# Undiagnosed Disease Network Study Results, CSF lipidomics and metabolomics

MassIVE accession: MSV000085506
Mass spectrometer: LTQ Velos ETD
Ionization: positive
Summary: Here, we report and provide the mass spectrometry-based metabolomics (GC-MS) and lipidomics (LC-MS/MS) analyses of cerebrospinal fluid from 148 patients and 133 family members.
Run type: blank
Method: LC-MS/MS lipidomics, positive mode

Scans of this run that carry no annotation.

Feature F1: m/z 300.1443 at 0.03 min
mass/charge & int \\
83.0015 & 2 \\
110.1443 & 2 \\
122.0969 & 2 \\
186.0387 & 1 \\
209.0963 & 1 \\
226.1216 & 1 \\
247.2568 & 1 \\
256.2878 & 1 \\
261.9880 & 7 \\
264.2339 & 3 \\
268.2472 & 3 \\
282.1983 & 12 \\
283.1570 & 17 \\
300.1450 & 100 \\

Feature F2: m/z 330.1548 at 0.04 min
mass/charge & int \\
145.1414 & 35 \\
186.0767 & 100 \\
207.0802 & 11 \\
237.2294 & 10 \\
238.2713 & 17 \\
255.1555 & 7 \\
256.2354 & 8 \\
258.1435 & 11 \\
272.0698 & 10 \\
285.1934 & 7 \\
293.9609 & 17 \\
311.1010 & 12 \\
312.1782 & 25 \\
313.1901 & 25 \\

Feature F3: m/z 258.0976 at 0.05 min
mass/charge & int \\
71.0406 & 19 \\
159.1469 & 19 \\
184.0129 & 26 \\
186.1089 & 78 \\
199.1065 & 27 \\
200.0451 & 30 \\
213.2277 & 13 \\
215.1069 & 19 \\
217.1049 & 21 \\
218.0037 & 24 \\
228.2712 & 13 \\
239.1111 & 14 \\
240.2223 & 47 \\
241.2444 & 100 \\

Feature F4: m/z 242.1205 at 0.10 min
mass/charge & int \\
57.9234 & 5 \\
99.0695 & 6 \\
150.1976 & 16 \\
154.1693 & 17 \\
157.0303 & 17 \\
165.0004 & 12 \\
167.9952 & 9 \\
182.1599 & 94 \\
184.0512 & 14 \\
196.1745 & 11 \\
200.0806 & 65 \\
211.8437 & 11 \\
224.0469 & 100 \\
225.1544 & 74 \\

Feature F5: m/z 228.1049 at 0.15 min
mass/charge & int \\
95.0801 & 10 \\
113.1032 & 15 \\
122.1148 & 6 \\
165.0791 & 25 \\
167.9587 & 30 \\
169.1866 & 11 \\
170.0733 & 26 \\
186.9599 & 41 \\
188.0850 & 10 \\
192.1036 & 6 \\
193.1553 & 62 \\
209.2222 & 26 \\
210.1591 & 100 \\
211.2186 & 88 \\

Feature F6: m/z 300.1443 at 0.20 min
mass/charge & int \\
106.0985 & 17 \\
167.9696 & 9 \\
202.1952 & 11 \\
211.0343 & 18 \\
214.9197 & 12 \\
229.0014 & 6 \\
240.0611 & 12 \\
242.1511 & 41 \\
260.7760 & 6 \\
264.0343 & 10 \\
265.1723 & 12 \\
280.8404 & 7 \\
282.1755 & 61 \\
283.1970 & 100 \\

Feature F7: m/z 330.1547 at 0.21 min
mass/charge & int \\
145.0657 & 15 \\
186.0060 & 100 \\
209.1241 & 5 \\
244.9583 & 6 \\
255.0854 & 12 \\
256.2202 & 10 \\
258.0950 & 22 \\
269.1689 & 7 \\
270.0165 & 9 \\
270.8981 & 7 \\
283.1225 & 5 \\
294.0605 & 10 \\
311.2940 & 14 \\
312.3768 & 10 \\

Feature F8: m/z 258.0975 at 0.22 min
mass/charge & int \\
168.0909 & 30 \\
183.1425 & 15 \\
184.2319 & 17 \\
198.1135 & 49 \\
199.0736 & 18 \\
199.9150 & 20 \\
201.0675 & 26 \\
212.2516 & 20 \\
214.1818 & 26 \\
217.0232 & 31 \\
221.9715 & 35 \\
239.1858 & 22 \\
240.2109 & 57 \\
241.1595 & 100 \\

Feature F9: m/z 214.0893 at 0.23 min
mass/charge & int \\
144.0898 & 21 \\
146.1774 & 7 \\
154.1039 & 14 \\
155.1684 & 11 \\
158.0802 & 25 \\
160.1523 & 16 \\
170.1673 & 23 \\
173.0065 & 18 \\
179.1024 & 17 \\
182.1054 & 9 \\
186.1899 & 10 \\
195.1294 & 9 \\
196.1624 & 100 \\
197.2462 & 30 \\

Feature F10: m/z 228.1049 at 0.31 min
mass/charge & int \\
97.0963 & 4 \\
137.0992 & 6 \\
140.1704 & 9 \\
148.1870 & 3 \\
170.0172 & 20 \\
171.9961 & 4 \\
182.1958 & 26 \\
183.9776 & 4 \\
186.2403 & 16 \\
186.8631 & 3 \\
193.1998 & 33 \\
200.0727 & 16 \\
210.2072 & 100 \\
211.1877 & 80 \\

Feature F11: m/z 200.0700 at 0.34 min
mass/charge & int \\
128.1042 & 3 \\
140.1475 & 5 \\
142.0719 & 10 \\
158.9374 & 8 \\
167.1499 & 8 \\
172.0365 & 8 \\
182.1386 & 100 \\
183.1255 & 12 \\

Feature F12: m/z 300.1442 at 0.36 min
mass/charge & int \\
113.0339 & 3 \\
168.0430 & 10 \\
210.1894 & 12 \\
225.2647 & 8 \\
236.0057 & 18 \\
240.9824 & 47 \\
245.9626 & 4 \\
255.0993 & 5 \\
256.1064 & 4 \\
270.2512 & 8 \\
272.7191 & 4 \\
282.1472 & 52 \\
283.1667 & 100 \\
283.9536 & 4 \\

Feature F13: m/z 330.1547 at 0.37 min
mass/charge & int \\
145.0219 & 25 \\
168.1420 & 4 \\
186.0207 & 100 \\
207.1960 & 11 \\
211.1325 & 4 \\
227.2190 & 5 \\
237.2790 & 4 \\
243.2399 & 5 \\
256.1337 & 6 \\
258.0731 & 15 \\
293.9605 & 11 \\
311.3535 & 15 \\
312.2164 & 30 \\
313.2137 & 6 \\

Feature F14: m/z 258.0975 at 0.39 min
mass/charge & int \\
95.1002 & 13 \\
118.0855 & 5 \\
133.1107 & 5 \\
172.9938 & 8 \\
186.0596 & 19 \\
198.9566 & 17 \\
199.9483 & 27 \\
212.1782 & 7 \\
216.0192 & 7 \\
222.1663 & 26 \\
222.9301 & 6 \\
231.9329 & 8 \\
240.1646 & 81 \\
241.0732 & 100 \\

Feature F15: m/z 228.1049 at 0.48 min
mass/charge & int \\
99.1151 & 6 \\
126.9115 & 7 \\
135.0050 & 8 \\
136.1709 & 14 \\
140.1462 & 27 \\
166.2086 & 7 \\
168.1337 & 19 \\
182.1552 & 17 \\
187.1961 & 9 \\
192.1853 & 38 \\
193.1496 & 100 \\
209.1913 & 17 \\
210.2232 & 51 \\
211.2104 & 45 \\

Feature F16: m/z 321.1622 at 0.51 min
mass/charge & int \\
136.0677 & 35 \\
165.0855 & 9 \\
174.0912 & 12 \\
177.1656 & 9 \\
195.2473 & 31 \\
215.1879 & 17 \\
260.9886 & 30 \\
262.0356 & 9 \\
262.9246 & 43 \\
277.1992 & 11 \\
284.9822 & 30 \\
293.1477 & 13 \\
303.0436 & 100 \\
303.9825 & 21 \\

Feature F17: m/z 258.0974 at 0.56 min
mass/charge & int \\
104.0917 & 8 \\
123.1187 & 7 \\
158.2058 & 17 \\
165.2128 & 7 \\
186.1442 & 21 \\
191.0827 & 11 \\
198.0395 & 11 \\
199.9841 & 37 \\
202.0391 & 7 \\
214.2139 & 15 \\
216.9974 & 51 \\
240.3036 & 100 \\
241.1616 & 85 \\
243.1887 & 7 \\

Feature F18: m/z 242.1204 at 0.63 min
mass/charge & int \\
127.0419 & 11 \\
149.0826 & 9 \\
156.9172 & 9 \\
165.1675 & 12 \\
182.1934 & 53 \\
183.1157 & 59 \\
185.1093 & 12 \\
196.1244 & 20 \\
197.0909 & 6 \\
199.9668 & 36 \\
201.0079 & 18 \\
214.2647 & 11 \\
223.2633 & 8 \\
224.2149 & 100 \\

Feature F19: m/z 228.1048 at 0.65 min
mass/charge & int \\
101.0891 & 21 \\
111.1149 & 13 \\
125.1631 & 10 \\
141.1650 & 31 \\
142.1362 & 18 \\
145.0374 & 13 \\
149.1929 & 12 \\
164.9011 & 15 \\
166.0100 & 12 \\
170.0626 & 28 \\
185.1397 & 11 \\
198.2305 & 23 \\
210.1226 & 100 \\
211.2584 & 100 \\

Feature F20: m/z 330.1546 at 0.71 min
mass/charge & int \\
97.0948 & 7 \\
145.1510 & 27 \\
171.2084 & 6 \\
186.1034 & 100 \\
207.1651 & 7 \\
219.2562 & 6 \\
237.2716 & 8 \\
238.2885 & 16 \\
256.2323 & 7 \\
258.1022 & 26 \\
271.0876 & 8 \\
294.0115 & 13 \\
311.3039 & 31 \\
312.1794 & 26 \\

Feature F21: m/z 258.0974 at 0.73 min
mass/charge & int \\
151.1038 & 10 \\
172.1015 & 9 \\
186.1517 & 48 \\
196.1718 & 14 \\
198.1001 & 27 \\
199.0015 & 24 \\
211.9961 & 12 \\
215.1992 & 13 \\
217.0387 & 35 \\
222.2210 & 11 \\
223.0067 & 12 \\
227.9950 & 14 \\
240.1597 & 66 \\
241.0812 & 100 \\

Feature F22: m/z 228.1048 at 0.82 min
mass/charge & int \\
95.0771 & 6 \\
123.0021 & 6 \\
151.0728 & 8 \\
165.1910 & 7 \\
169.0092 & 13 \\
170.1139 & 5 \\
171.0693 & 14 \\
175.1609 & 28 \\
181.1792 & 10 \\
186.2158 & 6 \\
186.9701 & 36 \\
192.2018 & 19 \\
210.0617 & 35 \\
211.2169 & 100 \\

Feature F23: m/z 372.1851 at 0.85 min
mass/charge & int \\
186.1202 & 17 \\
187.1158 & 8 \\
260.2099 & 6 \\
287.0434 & 4 \\
311.8967 & 10 \\
312.8574 & 4 \\
313.9861 & 6 \\
336.0366 & 9 \\
337.1725 & 4 \\
353.0534 & 5 \\
354.1673 & 8 \\
355.0776 & 12 \\
356.3236 & 4 \\
372.1817 & 100 \\

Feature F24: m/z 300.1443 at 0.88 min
mass/charge & int \\
106.1313 & 10 \\
209.2365 & 6 \\
212.1347 & 17 \\
219.0365 & 7 \\
231.2088 & 7 \\
241.0436 & 25 \\
242.0132 & 15 \\
265.2697 & 22 \\
266.7068 & 9 \\
272.2625 & 9 \\
276.8669 & 13 \\
280.6927 & 9 \\
281.9583 & 65 \\
283.2077 & 100 \\

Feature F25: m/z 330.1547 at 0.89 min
mass/charge & int \\
145.1503 & 27 \\
186.0600 & 100 \\
187.1204 & 8 \\
207.1990 & 14 \\
238.1618 & 10 \\
256.2352 & 4 \\
258.0796 & 16 \\
268.2358 & 7 \\
270.1542 & 11 \\
272.0353 & 4 \\
293.8765 & 4 \\
311.2509 & 13 \\
312.3776 & 28 \\
313.2242 & 24 \\

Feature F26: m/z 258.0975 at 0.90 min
mass/charge & int \\
109.1303 & 10 \\
111.0581 & 15 \\
159.0474 & 12 \\
163.1603 & 8 \\
173.0559 & 11 \\
186.0910 & 24 \\
198.8511 & 30 \\
209.8609 & 20 \\
214.1543 & 11 \\
215.1274 & 24 \\
215.9972 & 20 \\
217.0942 & 20 \\
240.2667 & 100 \\
241.1317 & 97 \\

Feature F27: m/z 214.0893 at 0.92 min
mass/charge & int \\
73.0315 & 12 \\
88.0791 & 8 \\
88.9166 & 45 \\
120.0193 & 17 \\
152.1410 & 5 \\
157.1764 & 11 \\
158.0761 & 29 \\
166.0142 & 6 \\
168.1294 & 37 \\
172.1705 & 22 \\
179.1872 & 39 \\
195.1039 & 21 \\
196.0347 & 100 \\
197.1107 & 74 \\

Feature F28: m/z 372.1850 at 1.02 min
mass/charge & int \\
133.0838 & 14 \\
186.0529 & 94 \\
187.0835 & 27 \\
242.2025 & 15 \\
259.2346 & 14 \\
308.9802 & 16 \\
311.0704 & 18 \\
311.9220 & 21 \\
312.8423 & 30 \\
335.9711 & 26 \\
337.1800 & 18 \\
353.9259 & 80 \\
355.0936 & 100 \\
356.0256 & 27 \\

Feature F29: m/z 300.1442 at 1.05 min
mass/charge & int \\
166.0719 & 8 \\
168.1396 & 8 \\
210.0135 & 4 \\
211.1158 & 5 \\
225.1837 & 13 \\
232.1895 & 11 \\
242.1163 & 19 \\
244.1341 & 6 \\
254.2222 & 13 \\
262.8593 & 4 \\
264.0847 & 11 \\
265.1296 & 22 \\
282.1299 & 38 \\
283.1877 & 100 \\

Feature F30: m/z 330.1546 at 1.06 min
mass/charge & int \\
145.0786 & 31 \\
186.0378 & 100 \\
207.1304 & 11 \\
219.2474 & 4 \\
229.2278 & 6 \\
238.2756 & 9 \\
255.2887 & 4 \\
258.0727 & 18 \\
270.2773 & 17 \\
283.8866 & 5 \\
286.0201 & 6 \\
288.8492 & 5 \\
293.9525 & 8 \\
312.3888 & 20 \\

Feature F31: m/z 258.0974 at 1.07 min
mass/charge & int \\
97.0032 & 5 \\
135.1756 & 8 \\
139.0962 & 7 \\
148.1676 & 10 \\
186.0116 & 14 \\
186.9952 & 7 \\
200.1327 & 11 \\
201.0981 & 14 \\
214.8091 & 13 \\
215.9982 & 8 \\
217.0477 & 40 \\
223.1439 & 22 \\
240.1916 & 41 \\
241.1966 & 100 \\

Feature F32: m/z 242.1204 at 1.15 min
mass/charge & int \\
84.0691 & 25 \\
121.0559 & 15 \\
182.1360 & 89 \\
183.1034 & 40 \\
185.0004 & 16 \\
196.1720 & 36 \\
197.2440 & 23 \\
197.9946 & 19 \\
200.1860 & 45 \\
200.9286 & 10 \\
204.1652 & 10 \\
207.0090 & 64 \\
224.1341 & 100 \\
225.1409 & 55 \\

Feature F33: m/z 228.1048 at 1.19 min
mass/charge & int \\
126.1013 & 4 \\
141.9488 & 9 \\
171.1089 & 5 \\
172.1947 & 7 \\
175.0737 & 32 \\
186.1773 & 33 \\
187.1512 & 14 \\
192.1182 & 10 \\
193.1795 & 77 \\
200.1679 & 20 \\
209.1477 & 20 \\
210.0816 & 100 \\
211.1225 & 53 \\

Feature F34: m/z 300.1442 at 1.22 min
mass/charge & int \\
142.9703 & 9 \\
168.1940 & 9 \\
212.1962 & 9 \\
226.1561 & 10 \\
229.1835 & 10 \\
232.2747 & 6 \\
240.0485 & 39 \\
241.0350 & 7 \\
242.0930 & 12 \\
265.1312 & 14 \\
266.8410 & 7 \\
268.1349 & 16 \\
281.9688 & 53 \\
283.2344 & 100 \\

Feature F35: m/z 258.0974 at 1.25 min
mass/charge & int \\
155.1753 & 13 \\
177.1839 & 10 \\
183.1416 & 15 \\
186.0461 & 20 \\
190.2220 & 9 \\
198.0427 & 33 \\
198.8351 & 12 \\
199.9892 & 23 \\
216.9650 & 41 \\
219.9526 & 14 \\
232.0278 & 12 \\
235.1115 & 10 \\
239.9964 & 100 \\
241.1349 & 99 \\

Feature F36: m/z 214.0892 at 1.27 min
mass/charge & int \\
81.0962 & 9 \\
101.0836 & 10 \\
107.0643 & 25 \\
111.1067 & 6 \\
157.1117 & 11 \\
158.1263 & 13 \\
171.1221 & 4 \\
176.1770 & 25 \\
179.1142 & 23 \\
185.1311 & 10 \\
196.1586 & 100 \\
197.2269 & 75 \\

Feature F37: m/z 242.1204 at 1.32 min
mass/charge & int \\
98.0495 & 7 \\
112.8798 & 8 \\
136.1541 & 6 \\
137.1673 & 12 \\
157.0625 & 16 \\
168.2076 & 6 \\
182.1630 & 100 \\
183.1267 & 14 \\
185.0309 & 7 \\
196.1057 & 10 \\
197.9322 & 37 \\
207.1467 & 8 \\
224.2849 & 50 \\
225.1162 & 52 \\

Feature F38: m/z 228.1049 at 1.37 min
mass/charge & int \\
150.0803 & 41 \\
154.1469 & 23 \\
168.1082 & 16 \\
169.0957 & 35 \\
170.0714 & 17 \\
172.1610 & 17 \\
175.1964 & 12 \\
175.8442 & 17 \\
182.0950 & 24 \\
184.1893 & 10 \\
184.9804 & 24 \\
186.9171 & 8 \\
193.1710 & 100 \\
211.2100 & 44 \\

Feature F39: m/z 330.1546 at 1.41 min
mass/charge & int \\
145.1694 & 36 \\
185.0746 & 8 \\
186.0435 & 100 \\
207.2357 & 6 \\
238.0784 & 12 \\
252.2143 & 9 \\
254.2474 & 6 \\
258.2464 & 11 \\
258.8759 & 5 \\
271.0966 & 11 \\
283.1212 & 4 \\
311.1536 & 8 \\
312.0951 & 25 \\
313.1175 & 20 \\

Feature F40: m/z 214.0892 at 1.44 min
mass/charge & int \\
88.0478 & 11 \\
118.1461 & 17 \\
136.1410 & 4 \\
136.9604 & 26 \\
143.1587 & 5 \\
155.1455 & 10 \\
171.1165 & 7 \\
172.1107 & 17 \\
179.1019 & 10 \\
182.0428 & 10 \\
195.1904 & 14 \\
196.2281 & 100 \\
197.1139 & 25 \\

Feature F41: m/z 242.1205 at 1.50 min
mass/charge & int \\
97.0028 & 9 \\
98.0305 & 17 \\
156.9349 & 14 \\
164.1863 & 11 \\
171.9928 & 8 \\
182.1280 & 100 \\
183.1443 & 35 \\
184.0369 & 34 \\
185.1272 & 14 \\
200.1680 & 33 \\
200.9854 & 13 \\
207.1605 & 12 \\
224.1481 & 71 \\
225.0539 & 18 \\

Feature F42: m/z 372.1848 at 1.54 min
mass/charge & int \\
132.9077 & 12 \\
185.9715 & 100 \\
260.1654 & 13 \\
287.0098 & 19 \\
311.9211 & 35 \\
312.8849 & 20 \\
314.0825 & 24 \\
314.8901 & 19 \\
328.0326 & 12 \\
331.0278 & 12 \\
336.1015 & 24 \\
337.0655 & 24 \\
354.1502 & 85 \\
355.1385 & 89 \\

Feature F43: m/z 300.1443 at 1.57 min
mass/charge & int \\
93.0924 & 14 \\
106.1137 & 36 \\
167.9552 & 18 \\
210.1905 & 17 \\
240.1546 & 14 \\
242.0125 & 20 \\
242.9417 & 21 \\
254.1886 & 15 \\
255.1873 & 14 \\
259.2234 & 35 \\
264.1761 & 37 \\
265.2462 & 9 \\
282.1419 & 100 \\
283.1728 & 93 \\

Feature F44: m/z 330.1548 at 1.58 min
mass/charge & int \\
145.1504 & 30 \\
186.0900 & 100 \\
207.2124 & 8 \\
255.1870 & 12 \\
258.0731 & 18 \\
261.9206 & 8 \\
270.1494 & 14 \\
270.9458 & 11 \\
287.7046 & 6 \\
293.8920 & 7 \\
294.9051 & 7 \\
311.2337 & 17 \\
312.1387 & 19 \\
313.0658 & 28 \\

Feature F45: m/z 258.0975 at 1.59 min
mass/charge & int \\
109.1461 & 29 \\
109.9091 & 16 \\
183.0713 & 12 \\
186.0306 & 50 \\
199.0365 & 13 \\
199.9100 & 37 \\
201.1859 & 28 \\
212.1342 & 35 \\
213.9937 & 12 \\
215.1784 & 22 \\
216.1398 & 42 \\
216.9872 & 21 \\
239.9755 & 100 \\
241.0976 & 88 \\

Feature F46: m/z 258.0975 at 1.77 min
mass/charge & int \\
65.0708 & 10 \\
101.1355 & 8 \\
156.0536 & 10 \\
157.1133 & 7 \\
186.0574 & 20 \\
187.1085 & 20 \\
199.7810 & 67 \\
201.1797 & 26 \\
212.0384 & 11 \\
216.9281 & 55 \\
230.1123 & 7 \\
240.1554 & 89 \\
241.1079 & 79 \\
258.1008 & 100 \\

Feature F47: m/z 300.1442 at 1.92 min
mass/charge & int \\
103.0750 & 2 \\
106.0940 & 3 \\
141.1748 & 2 \\
198.9650 & 3 \\
211.2529 & 5 \\
232.1087 & 2 \\
239.0190 & 2 \\
240.2910 & 4 \\
242.2025 & 4 \\
242.9947 & 2 \\
254.7699 & 2 \\
282.1337 & 10 \\
283.1620 & 18 \\
300.1431 & 100 \\

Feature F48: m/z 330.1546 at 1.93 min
mass/charge & int \\
145.1754 & 35 \\
185.1541 & 7 \\
186.0760 & 100 \\
187.1955 & 5 \\
207.1073 & 6 \\
229.2584 & 7 \\
238.2709 & 9 \\
255.1989 & 10 \\
258.0882 & 21 \\
270.1934 & 17 \\
270.9586 & 6 \\
272.0341 & 9 \\
312.2463 & 21 \\
313.1503 & 15 \\

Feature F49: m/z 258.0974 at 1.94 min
mass/charge & int \\
124.0082 & 15 \\
138.1570 & 32 \\
165.1434 & 21 \\
183.2343 & 26 \\
185.9416 & 67 \\
198.0995 & 64 \\
199.9511 & 43 \\
204.2253 & 18 \\
216.9607 & 54 \\
220.0610 & 17 \\
230.2092 & 18 \\
239.0200 & 25 \\
240.0589 & 80 \\
241.1439 & 100 \\

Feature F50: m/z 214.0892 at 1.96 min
mass/charge & int \\
71.9333 & 13 \\
75.9142 & 4 \\
95.1170 & 3 \\
139.1289 & 9 \\
152.1783 & 8 \\
158.0343 & 28 \\
164.1120 & 9 \\
168.1166 & 17 \\
177.2240 & 10 \\
186.2378 & 9 \\
191.2463 & 13 \\
196.2097 & 100 \\

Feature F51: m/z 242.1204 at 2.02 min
mass/charge & int \\
81.0597 & 18 \\
165.1667 & 16 \\
169.9179 & 17 \\
182.1353 & 100 \\
183.1656 & 33 \\
184.1131 & 8 \\
198.0577 & 9 \\
199.9402 & 33 \\
200.9515 & 18 \\
206.2608 & 27 \\
207.0652 & 16 \\
215.1855 & 13 \\
224.1292 & 71 \\
225.0875 & 17 \\

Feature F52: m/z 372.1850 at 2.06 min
mass/charge & int \\
129.1148 & 15 \\
159.1506 & 24 \\
186.1277 & 77 \\
287.0323 & 12 \\
309.1458 & 29 \\
312.1007 & 29 \\
314.9414 & 25 \\
328.0487 & 22 \\
329.1557 & 12 \\
330.9918 & 18 \\
335.9897 & 26 \\
354.1159 & 100 \\
355.2809 & 56 \\
356.0102 & 16 \\

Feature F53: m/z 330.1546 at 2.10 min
mass/charge & int \\
145.1126 & 23 \\
186.0668 & 100 \\
207.1562 & 14 \\
210.0666 & 8 \\
237.2431 & 14 \\
238.1830 & 10 \\
257.2337 & 9 \\
258.0999 & 32 \\
263.2053 & 7 \\
270.1344 & 18 \\
270.9894 & 12 \\
272.2284 & 12 \\
312.1483 & 29 \\
313.1503 & 14 \\

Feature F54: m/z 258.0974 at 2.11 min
mass/charge & int \\
168.9165 & 12 \\
183.1884 & 27 \\
186.1194 & 16 \\
197.8579 & 17 \\
198.9388 & 34 \\
199.9326 & 10 \\
213.9843 & 14 \\
215.1101 & 14 \\
216.8778 & 29 \\
220.0487 & 25 \\
223.0041 & 14 \\
230.0594 & 26 \\
240.0868 & 25 \\
241.0726 & 100 \\

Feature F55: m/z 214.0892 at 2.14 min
mass/charge & int \\
88.0713 & 6 \\
97.0588 & 18 \\
102.9176 & 10 \\
117.1016 & 6 \\
136.1527 & 10 \\
138.0251 & 12 \\
141.1677 & 8 \\
151.0679 & 6 \\
153.9950 & 13 \\
158.0498 & 14 \\
181.2013 & 6 \\
184.9244 & 10 \\
196.0585 & 100 \\
197.0975 & 36 \\

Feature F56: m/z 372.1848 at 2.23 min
mass/charge & int \\
186.0399 & 9 \\
187.1957 & 4 \\
256.9753 & 13 \\
273.9179 & 100 \\
274.8993 & 23 \\
291.7932 & 5 \\
292.8908 & 3 \\
300.1187 & 6 \\
308.9899 & 3 \\
329.1558 & 3 \\
337.0780 & 3 \\
344.2421 & 3 \\
354.1066 & 34 \\
355.0749 & 37 \\

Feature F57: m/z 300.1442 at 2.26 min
mass/charge & int \\
158.0311 & 11 \\
179.1759 & 8 \\
188.0954 & 11 \\
199.2090 & 14 \\
228.1163 & 11 \\
231.9811 & 16 \\
239.1706 & 64 \\
242.0225 & 11 \\
243.1789 & 19 \\
256.1350 & 25 \\
268.1707 & 17 \\
272.0486 & 15 \\
282.2390 & 91 \\
283.0445 & 100 \\

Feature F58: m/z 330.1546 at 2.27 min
mass/charge & int \\
121.0520 & 6 \\
145.1105 & 22 \\
171.1808 & 7 \\
186.1297 & 100 \\
207.1367 & 7 \\
237.1458 & 9 \\
238.1742 & 7 \\
255.3052 & 6 \\
258.1349 & 21 \\
270.3063 & 20 \\
294.2625 & 7 \\
312.1865 & 64 \\
313.1119 & 28 \\
321.3129 & 8 \\

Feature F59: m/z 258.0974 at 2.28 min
mass/charge & int \\
162.9243 & 5 \\
168.0976 & 10 \\
170.1589 & 8 \\
177.1444 & 14 \\
186.1911 & 25 \\
198.2191 & 18 \\
204.0706 & 9 \\
212.1501 & 6 \\
226.0239 & 10 \\
229.0680 & 7 \\
230.1895 & 24 \\
239.2061 & 13 \\
240.1758 & 100 \\
240.9396 & 57 \\

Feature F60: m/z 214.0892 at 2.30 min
mass/charge & int \\
82.0462 & 6 \\
121.1414 & 8 \\
122.0934 & 7 \\
124.0945 & 13 \\
139.1394 & 5 \\
141.1731 & 8 \\
154.1400 & 13 \\
156.1304 & 8 \\
157.0276 & 9 \\
168.0742 & 16 \\
171.1848 & 29 \\
195.2318 & 15 \\
196.0879 & 100 \\
196.9952 & 34 \\

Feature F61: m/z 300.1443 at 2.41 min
mass/charge & int \\
137.1173 & 19 \\
162.1216 & 9 \\
194.1432 & 9 \\
212.0150 & 15 \\
226.2153 & 10 \\
228.1066 & 23 \\
237.1971 & 12 \\
239.1907 & 100 \\
240.2704 & 8 \\
242.0807 & 27 \\
242.7935 & 9 \\
269.1106 & 10 \\
282.0345 & 55 \\
283.2172 & 73 \\

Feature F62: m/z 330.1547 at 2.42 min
mass/charge & int \\
145.1899 & 30 \\
186.0226 & 100 \\
237.2933 & 8 \\
245.0096 & 8 \\
256.1289 & 7 \\
258.1256 & 28 \\
263.0933 & 8 \\
269.2826 & 9 \\
270.1707 & 21 \\
295.0557 & 7 \\
302.1386 & 10 \\
311.3051 & 21 \\
312.2607 & 35 \\
313.2457 & 36 \\

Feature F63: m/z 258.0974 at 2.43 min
mass/charge & int \\
104.0977 & 7 \\
127.1358 & 8 \\
129.1406 & 8 \\
165.0716 & 10 \\
183.0997 & 20 \\
186.0452 & 10 \\
200.1489 & 7 \\
213.1778 & 9 \\
214.1238 & 8 \\
222.2721 & 9 \\
225.1989 & 14 \\
226.1147 & 14 \\
240.0543 & 77 \\
241.1117 & 100 \\

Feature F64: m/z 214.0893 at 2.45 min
mass/charge & int \\
108.0607 & 9 \\
123.1289 & 15 \\
150.0496 & 9 \\
154.1415 & 11 \\
155.0311 & 9 \\
156.1085 & 34 \\
157.0258 & 23 \\
158.0087 & 15 \\
165.0585 & 11 \\
168.1357 & 12 \\
182.1465 & 9 \\
195.2200 & 56 \\
196.0754 & 100 \\
197.1157 & 57 \\

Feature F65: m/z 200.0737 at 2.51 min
mass/charge & int \\
84.1084 & 11 \\
95.1154 & 9 \\
139.9082 & 9 \\
141.0857 & 6 \\
143.0014 & 3 \\
153.9547 & 8 \\
155.1788 & 11 \\
158.0553 & 24 \\
159.0003 & 29 \\
163.1634 & 4 \\
181.1279 & 50 \\
182.1456 & 100 \\
183.1167 & 46 \\

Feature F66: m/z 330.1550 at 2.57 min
mass/charge & int \\
145.1015 & 25 \\
186.0347 & 100 \\
187.1687 & 8 \\
207.1160 & 9 \\
244.9709 & 9 \\
255.2040 & 8 \\
258.1576 & 11 \\
263.3020 & 7 \\
272.3390 & 9 \\
297.2170 & 16 \\
298.1250 & 10 \\
311.2748 & 18 \\
312.2305 & 30 \\
313.1761 & 15 \\

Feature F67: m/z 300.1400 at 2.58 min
mass/charge & int \\
166.0927 & 16 \\
198.9437 & 24 \\
200.1648 & 15 \\
201.9761 & 15 \\
203.0941 & 20 \\
226.1458 & 24 \\
237.2337 & 11 \\
239.0995 & 38 \\
242.0838 & 12 \\
244.9223 & 16 \\
254.1405 & 39 \\
268.1500 & 13 \\
282.1510 & 100 \\
283.1330 & 87 \\

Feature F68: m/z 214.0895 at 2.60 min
mass/charge & int \\
56.9128 & 4 \\
72.0298 & 5 \\
108.0931 & 15 \\
150.0606 & 9 \\
151.0484 & 10 \\
152.0575 & 13 \\
153.1462 & 14 \\
158.0600 & 10 \\
178.1696 & 25 \\
179.1124 & 7 \\
182.1463 & 80 \\
195.1493 & 23 \\
196.0944 & 100 \\
197.1322 & 37 \\

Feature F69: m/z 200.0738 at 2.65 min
mass/charge & int \\
58.9887 & 5 \\
98.0781 & 4 \\
109.1418 & 3 \\
121.1243 & 5 \\
125.0533 & 3 \\
127.1210 & 6 \\
140.0126 & 12 \\
158.1128 & 12 \\
165.1674 & 14 \\
168.1478 & 13 \\
181.1399 & 22 \\
182.0789 & 100 \\
183.1869 & 19 \\
185.1415 & 2 \\

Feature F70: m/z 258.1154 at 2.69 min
mass/charge & int \\
57.9890 & 17 \\
117.0856 & 21 \\
134.9269 & 11 \\
183.1483 & 20 \\
184.0539 & 18 \\
185.1146 & 16 \\
187.1650 & 18 \\
197.9847 & 21 \\
198.9590 & 17 \\
223.1104 & 26 \\
226.1394 & 39 \\
230.2286 & 14 \\
240.1675 & 84 \\
241.1470 & 100 \\

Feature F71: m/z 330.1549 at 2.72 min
mass/charge & int \\
128.9518 & 15 \\
145.1380 & 34 \\
186.0129 & 100 \\
237.1372 & 13 \\
238.2004 & 17 \\
245.0242 & 13 \\
255.2404 & 15 \\
258.1086 & 11 \\
270.0587 & 25 \\
271.9612 & 18 \\
298.0305 & 11 \\
311.2720 & 20 \\
312.1753 & 44 \\
313.2968 & 17 \\

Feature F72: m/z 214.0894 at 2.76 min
mass/charge & int \\
82.1056 & 11 \\
98.1125 & 10 \\
140.1179 & 9 \\
141.1680 & 28 \\
158.0680 & 20 \\
168.1787 & 14 \\
170.0097 & 16 \\
172.9415 & 31 \\
179.1900 & 15 \\
181.0140 & 26 \\
182.0374 & 29 \\
186.2318 & 14 \\
196.1613 & 100 \\
197.0678 & 28 \\

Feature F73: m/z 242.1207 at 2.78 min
mass/charge & int \\
122.1253 & 10 \\
139.0211 & 9 \\
142.1225 & 11 \\
182.2185 & 89 \\
183.0981 & 23 \\
184.1606 & 34 \\
186.0501 & 25 \\
196.0681 & 12 \\
198.1861 & 22 \\
200.1852 & 22 \\
200.8978 & 11 \\
210.2603 & 11 \\
224.2399 & 96 \\
225.0881 & 100 \\

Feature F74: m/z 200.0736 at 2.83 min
mass/charge & int \\
112.1275 & 4 \\
113.1306 & 2 \\
122.1268 & 3 \\
123.0133 & 6 \\
138.8981 & 2 \\
140.1181 & 23 \\
142.9962 & 7 \\
149.9882 & 5 \\
157.9923 & 10 \\
159.0062 & 27 \\
168.2037 & 6 \\
176.9191 & 2 \\
182.1516 & 100 \\

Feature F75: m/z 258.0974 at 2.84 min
mass/charge & int \\
114.1325 & 5 \\
119.0808 & 6 \\
124.8382 & 5 \\
149.0352 & 4 \\
167.2190 & 6 \\
168.0929 & 4 \\
186.0801 & 19 \\
197.2401 & 10 \\
198.0674 & 5 \\
199.1819 & 7 \\
217.2700 & 4 \\
223.1257 & 9 \\
240.0450 & 77 \\
241.1719 & 100 \\

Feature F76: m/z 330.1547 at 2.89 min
mass/charge & int \\
130.1081 & 11 \\
145.1440 & 38 \\
186.0125 & 100 \\
237.1196 & 11 \\
238.2570 & 17 \\
258.2205 & 33 \\
267.2469 & 7 \\
270.1931 & 31 \\
271.2695 & 8 \\
272.2300 & 7 \\
288.9460 & 8 \\
311.2729 & 21 \\
312.2773 & 50 \\
313.2008 & 28 \\

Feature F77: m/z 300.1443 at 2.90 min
mass/charge & int \\
203.2226 & 21 \\
225.0318 & 14 \\
240.1429 & 33 \\
241.2585 & 13 \\
254.1378 & 16 \\
256.0276 & 11 \\
258.9107 & 15 \\
264.0115 & 38 \\
268.1557 & 12 \\
270.1195 & 16 \\
272.2993 & 16 \\
282.1291 & 99 \\
283.2132 & 100 \\
292.2393 & 19 \\

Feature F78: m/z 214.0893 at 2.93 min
mass/charge & int \\
88.0939 & 9 \\
113.1006 & 6 \\
116.0932 & 7 \\
123.0489 & 12 \\
135.0971 & 12 \\
139.0399 & 9 \\
157.0394 & 13 \\
158.1063 & 100 \\
166.1276 & 10 \\
172.0577 & 11 \\
182.1905 & 31 \\
196.0998 & 75 \\
197.1722 & 53 \\
197.8625 & 9 \\

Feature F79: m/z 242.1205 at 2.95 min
mass/charge & int \\
81.0975 & 12 \\
109.0957 & 12 \\
141.1692 & 12 \\
145.1000 & 19 \\
155.1385 & 18 \\
157.0534 & 14 \\
182.0859 & 100 \\
186.0864 & 12 \\
187.0794 & 14 \\
198.1021 & 10 \\
200.0844 & 46 \\
200.9269 & 14 \\
224.2152 & 75 \\
225.2000 & 82 \\

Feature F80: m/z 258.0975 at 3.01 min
mass/charge & int \\
123.1167 & 14 \\
125.1671 & 14 \\
186.1243 & 19 \\
199.0710 & 15 \\
201.0596 & 20 \\
201.9944 & 18 \\
213.1473 & 18 \\
216.8465 & 22 \\
230.2816 & 11 \\
236.7596 & 15 \\
239.2002 & 11 \\
240.1590 & 57 \\
241.1537 & 100 \\
258.0986 & 65 \\

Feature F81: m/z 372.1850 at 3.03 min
mass/charge & int \\
186.1707 & 61 \\
187.2231 & 25 \\
259.2381 & 12 \\
287.0280 & 19 \\
300.2416 & 14 \\
312.0986 & 30 \\
313.0672 & 33 \\
314.0207 & 13 \\
315.0635 & 18 \\
328.0067 & 14 \\
334.0136 & 16 \\
336.0080 & 18 \\
354.1456 & 100 \\
355.2208 & 73 \\

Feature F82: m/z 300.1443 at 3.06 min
mass/charge & int \\
112.1191 & 8 \\
136.0853 & 18 \\
168.1230 & 17 \\
179.1965 & 11 \\
199.1107 & 10 \\
206.0379 & 9 \\
208.1819 & 9 \\
226.1859 & 18 \\
241.0582 & 14 \\
254.2110 & 15 \\
264.1325 & 8 \\
271.2340 & 11 \\
282.1393 & 43 \\
283.2254 & 100 \\

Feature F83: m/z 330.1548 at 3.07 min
mass/charge & int \\
145.1648 & 34 \\
186.0276 & 100 \\
186.9813 & 7 \\
207.1925 & 13 \\
238.2477 & 11 \\
256.2010 & 8 \\
258.1764 & 25 \\
269.1426 & 9 \\
270.2221 & 29 \\
294.1570 & 8 \\
295.3444 & 9 \\
311.2133 & 7 \\
312.1155 & 35 \\
313.1971 & 24 \\

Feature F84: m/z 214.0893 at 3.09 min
mass/charge & int \\
88.0020 & 5 \\
99.0298 & 5 \\
121.1510 & 3 \\
141.1118 & 16 \\
150.0555 & 4 \\
154.1075 & 3 \\
156.8335 & 8 \\
157.9996 & 100 \\
161.0883 & 3 \\
172.0312 & 8 \\
182.1275 & 7 \\
195.2234 & 3 \\
196.1139 & 32 \\
197.1920 & 17 \\

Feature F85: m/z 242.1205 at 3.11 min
mass/charge & int \\
73.9698 & 9 \\
125.1376 & 10 \\
145.1075 & 8 \\
156.1115 & 9 \\
157.0119 & 33 \\
167.9385 & 9 \\
182.2314 & 73 \\
183.2339 & 26 \\
200.1748 & 27 \\
206.1269 & 15 \\
210.2492 & 12 \\
219.9404 & 15 \\
224.1752 & 64 \\
225.1060 & 100 \\

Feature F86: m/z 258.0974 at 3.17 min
mass/charge & int \\
107.0145 & 13 \\
121.0152 & 13 \\
131.1001 & 12 \\
132.1155 & 15 \\
139.0081 & 16 \\
185.9816 & 24 \\
194.1321 & 26 \\
198.0161 & 11 \\
215.1110 & 23 \\
216.9556 & 13 \\
226.1731 & 24 \\
230.0691 & 16 \\
240.1144 & 100 \\
241.2371 & 90 \\

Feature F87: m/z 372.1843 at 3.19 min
mass/charge & int \\
186.1275 & 69 \\
240.2562 & 18 \\
259.1799 & 17 \\
260.2810 & 15 \\
263.2259 & 20 \\
312.0847 & 33 \\
312.9209 & 15 \\
314.8657 & 22 \\
328.1737 & 16 \\
334.1428 & 21 \\
336.1560 & 17 \\
354.2112 & 100 \\
355.2526 & 64 \\
356.1010 & 18 \\

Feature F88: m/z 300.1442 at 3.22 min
mass/charge & int \\
130.0381 & 5 \\
167.9519 & 17 \\
180.1400 & 5 \\
216.2103 & 6 \\
222.0187 & 4 \\
240.1245 & 17 \\
241.1181 & 4 \\
242.1063 & 14 \\
254.1320 & 6 \\
258.9572 & 6 \\
268.2638 & 10 \\
272.3166 & 7 \\
282.1417 & 59 \\
283.1651 & 100 \\

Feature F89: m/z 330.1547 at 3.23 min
mass/charge & int \\
145.1627 & 25 \\
186.0529 & 100 \\
237.2324 & 9 \\
238.2133 & 10 \\
255.1333 & 13 \\
256.1500 & 11 \\
258.1973 & 27 \\
270.0941 & 26 \\
270.8954 & 9 \\
272.0168 & 20 \\
294.0466 & 11 \\
311.2149 & 32 \\
312.1983 & 50 \\
313.2398 & 12 \\

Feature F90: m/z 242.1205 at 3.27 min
mass/charge & int \\
80.9291 & 12 \\
125.0434 & 7 \\
170.1751 & 8 \\
182.0934 & 43 \\
183.0985 & 15 \\
184.1683 & 54 \\
196.0313 & 49 \\
199.1013 & 24 \\
206.1828 & 9 \\
210.1950 & 9 \\
214.1354 & 11 \\
224.1203 & 100 \\
225.2079 & 16 \\
226.1358 & 15 \\

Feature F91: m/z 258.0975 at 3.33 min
mass/charge & int \\
57.0344 & 8 \\
80.9529 & 9 \\
95.1279 & 10 \\
109.0996 & 13 \\
124.1429 & 8 \\
181.1003 & 10 \\
184.1410 & 9 \\
186.1544 & 14 \\
195.2131 & 10 \\
200.0834 & 18 \\
216.8976 & 21 \\
226.1902 & 10 \\
240.2677 & 66 \\
241.0964 & 100 \\
